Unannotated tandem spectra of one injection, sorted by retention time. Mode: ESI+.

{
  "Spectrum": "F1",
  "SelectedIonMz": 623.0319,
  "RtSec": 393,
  "peaks": [[289.9444, 687], [331.9529, 1368], [351.9585, 1095], [393.9693, 2068], [413.9751, 1646], [415.9719, 1478], [455.9849, 2131], [457.9815, 723], [475.9937, 2699], [477.9885, 4101], [540.0058, 10000], [541.0118, 1444], [558.0159, 3654], [623.0333, 9221]]
}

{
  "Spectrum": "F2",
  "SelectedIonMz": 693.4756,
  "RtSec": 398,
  "peaks": [[221.1379, 562], [231.0878, 458], [237.0564, 613], [237.1464, 858], [261.2183, 429], [288.9080, 488], [291.2367, 451], [333.1992, 406], [396.8371, 436], [417.2369, 488], [427.0286, 429], [563.0090, 473], [600.4905, 488], [693.4779, 10000]]
}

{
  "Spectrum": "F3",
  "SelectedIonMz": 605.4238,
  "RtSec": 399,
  "peaks": [[166.9737, 129], [291.9266, 107], [303.1861, 111], [418.7634, 121], [487.9702, 103], [605.4241, 10000]]
}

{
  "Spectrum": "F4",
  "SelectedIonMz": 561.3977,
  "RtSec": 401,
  "peaks": [[158.9146, 224], [339.2141, 233], [376.7815, 279], [385.1743, 262], [393.2208, 228], [472.2997, 228], [561.3998, 10000]]
}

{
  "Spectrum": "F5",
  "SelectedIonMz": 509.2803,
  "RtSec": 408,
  "peaks": [[183.1752, 851], [198.0466, 667], [202.1141, 667], [256.3075, 872], [266.2444, 564], [389.1637, 554], [409.8124, 554], [425.8296, 595], [453.2229, 2861], [454.2286, 974], [474.3351, 677], [490.1455, 615], [506.4373, 615], [509.2751, 10000]]
}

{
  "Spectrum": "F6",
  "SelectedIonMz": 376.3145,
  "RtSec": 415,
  "peaks": [[102.0913, 4604], [123.1206, 1980], [140.1456, 800], [202.1075, 2288], [216.1231, 934], [284.1801, 942], [302.1918, 4634], [303.1983, 1039], [311.2959, 6694], [312.2936, 1771], [368.3503, 10000], [369.3584, 2317], [370.3604, 927], [376.3188, 3430]]
}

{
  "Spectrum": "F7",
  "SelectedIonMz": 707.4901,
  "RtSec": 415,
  "peaks": [[148.0331, 138], [184.0733, 240], [185.0957, 138], [225.8830, 140], [264.2548, 155], [269.9897, 200], [284.3268, 248], [299.0340, 145], [323.2617, 148], [455.1966, 178], [519.3979, 140], [563.4818, 165], [644.0247, 263], [707.4904, 10000]]
}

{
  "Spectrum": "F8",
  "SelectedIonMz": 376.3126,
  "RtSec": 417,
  "peaks": [[102.0931, 8423], [123.1029, 1042], [123.1198, 3450], [128.1064, 737], [202.1078, 2695], [203.1116, 797], [302.1975, 8076], [303.2023, 916], [311.2932, 8389], [312.2974, 1864], [324.2193, 873], [341.2453, 1017], [368.3506, 10000], [369.3555, 3967]]
}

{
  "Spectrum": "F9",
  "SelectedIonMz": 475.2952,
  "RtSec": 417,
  "peaks": [[175.0119, 205], [251.0467, 10000], [252.0507, 1400], [307.1087, 9014], [308.1118, 1766], [363.1702, 6665], [364.1768, 1204], [365.1728, 242], [419.2322, 282]]
}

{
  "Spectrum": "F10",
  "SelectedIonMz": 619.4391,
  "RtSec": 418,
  "peaks": [[331.9535, 1107], [351.9612, 856], [353.9536, 652], [393.9689, 2136], [413.9782, 1433], [415.9716, 1362], [455.9868, 2169], [457.9805, 586], [475.9934, 2035], [477.9881, 4167], [540.0059, 10000], [541.0095, 660], [558.0154, 3435], [619.4374, 7427]]
}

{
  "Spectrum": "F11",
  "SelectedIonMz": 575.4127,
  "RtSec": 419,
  "peaks": [[199.1048, 57], [307.1072, 76], [519.2607, 1372], [520.2732, 207], [575.4127, 10000]]
}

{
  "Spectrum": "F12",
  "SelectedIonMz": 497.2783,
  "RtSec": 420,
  "peaks": [[98.1047, 108], [172.1118, 90], [253.0558, 93], [385.1557, 436], [441.2149, 4238], [442.2196, 769], [443.2173, 175], [494.5714, 112], [495.5714, 151], [497.2770, 10000]]
}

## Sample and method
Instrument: maXis
Run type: blank
Method: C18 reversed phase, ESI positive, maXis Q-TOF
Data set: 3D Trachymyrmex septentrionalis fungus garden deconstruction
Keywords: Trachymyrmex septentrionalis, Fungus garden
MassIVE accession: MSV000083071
